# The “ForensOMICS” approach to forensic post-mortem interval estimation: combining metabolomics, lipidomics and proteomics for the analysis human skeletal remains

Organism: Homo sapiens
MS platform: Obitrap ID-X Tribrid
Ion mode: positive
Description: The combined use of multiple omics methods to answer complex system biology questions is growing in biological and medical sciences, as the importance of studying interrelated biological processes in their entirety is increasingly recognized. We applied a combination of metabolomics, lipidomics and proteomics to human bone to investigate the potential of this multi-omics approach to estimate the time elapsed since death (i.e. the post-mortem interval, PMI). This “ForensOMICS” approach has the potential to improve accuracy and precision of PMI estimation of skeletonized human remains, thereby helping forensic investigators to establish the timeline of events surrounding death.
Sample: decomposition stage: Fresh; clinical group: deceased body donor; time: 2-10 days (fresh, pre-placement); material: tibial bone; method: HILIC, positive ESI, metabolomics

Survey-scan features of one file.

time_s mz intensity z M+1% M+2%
521 385.1712 1.1e5 1 22 -
522 100.0753 8.8e4 - - -
522 159.1123 8.1e4 - - -
523 115.0862 3.0e5 1 6 -
523 241.1538 2.0e5 - - -
523 328.1968 1.2e5 1 16 -
523 113.1069 9.2e4 - - -
523 172.1075 7.4e4 - - -
523 216.1335 6.2e4 - - -
524 350.1792 1.2e5 - - -
524 383.2284 8.3e4 - - -
524 835.5833 7.4e4 - - -
525 538.2605 9.1e4 1 29 -
525 188.1388 8.1e4 - - -
526 384.2347 8.6e4 - - -
526 356.2284 8.4e4 - - -
526 138.0545 1.5e5 - - -
526 166.1068 8.4e4 - - -
528 257.1600 2.3e5 1 15 -
528 339.2019 2.3e5 - - -
528 313.1973 1.5e5 - - -
528 447.2318 1.4e5 1 24 -
528 175.1184 1.2e5 - - -
528 425.2500 1.2e5 - - -
528 422.1640 1.1e5 1 21 -
528 400.1819 1.1e5 1 37 -
528 150.0578 7.0e4 - - -
529 130.1586 3.2e5 - - -
529 231.1807 7.9e4 - - -
529 260.1596 6.1e4 - - -
530 144.1014 1.2e5 - - -
530 259.1756 7.4e4 - - -
530 242.1491 2.2e5 1 15 -
530 316.1969 6.3e4 - - -
531 228.1447 1.4e5 - - -
532 272.1596 1.9e5 1 13 -
532 223.1070 9.8e4 - - -
532 358.2190 7.6e4 - - -
533 279.1418 2.4e5 1 11 -
533 288.9210 9.0e4 - - -
533 281.9036 1.4e5 - - -
533 349.8912 7.2e4 - - -
534 420.8842 9.1e4 - - -
534 417.8787 7.4e4 - - -
534 172.1074 6.8e4 - - -
535 621.8394 7.6e4 - - -
535 624.8452 7.2e4 - - -
535 488.8711 7.1e4 - - -
535 692.8322 6.3e4 - - -
535 828.8064 6.0e4 - - -
535 126.0545 2.0e5 - - -
535 825.8014 6.7e4 - - -
536 282.1187 2.0e5 - - -
536 194.0894 1.2e5 - - -
536 212.1135 1.2e5 - - -
536 370.2194 9.0e4 - - -
536 267.1421 9.0e4 - - -
536 238.1154 6.3e4 - - -
536 435.2316 1.4e5 1 21 -
536 214.1291 1.1e5 - - -
536 305.1562 1.1e5 - - -
536 281.1575 7.2e4 - - -
537 131.0810 2.7e5 - - -
537 287.1816 2.4e5 - - -
537 167.0785 1.9e5 - - -
537 205.0689 1.4e5 - - -
537 704.8658 9.2e4 - - -
537 226.1655 7.8e4 - - -
537 393.2091 1.1e5 - - -
537 447.2317 1.0e5 - - -
537 376.1951 8.4e4 - - -
537 560.2423 8.2e4 - - -
537 212.0999 7.5e4 - - -
537 420.1848 6.5e4 - - -
538 489.2057 2.4e5 1 24 -
538 477.2421 2.4e5 1 19 -
538 465.2434 8.8e4 - - -
538 229.1286 6.8e4 - - -
538 297.1524 6.0e4 - - -
539 357.1527 3.2e5 1 17 -
539 736.8549 2.9e5 1 14 -
539 873.3303 2.0e5 2 53 -
539 907.3242 1.9e5 2 119 -
539 975.3117 1.8e5 2 113 -
539 839.3366 1.6e5 2 147 -
539 805.3436 1.5e5 2 54 -
539 771.3500 1.1e5 - - -
539 334.1475 9.1e4 - - -
539 737.3565 9.1e4 2 47 -
539 396.2348 7.0e4 - - -
539 265.1262 3.9e5 - - -
539 518.2683 2.4e5 1 18 -
539 489.2420 2.3e5 1 24 -
539 380.1899 2.2e5 - - -
539 941.3180 1.9e5 1 14 -
539 324.1631 1.8e5 1 13 -
539 188.1387 1.6e5 - - -
539 349.1825 1.5e5 - - -
539 364.1948 1.3e5 - - -
539 437.2348 1.3e5 - - -
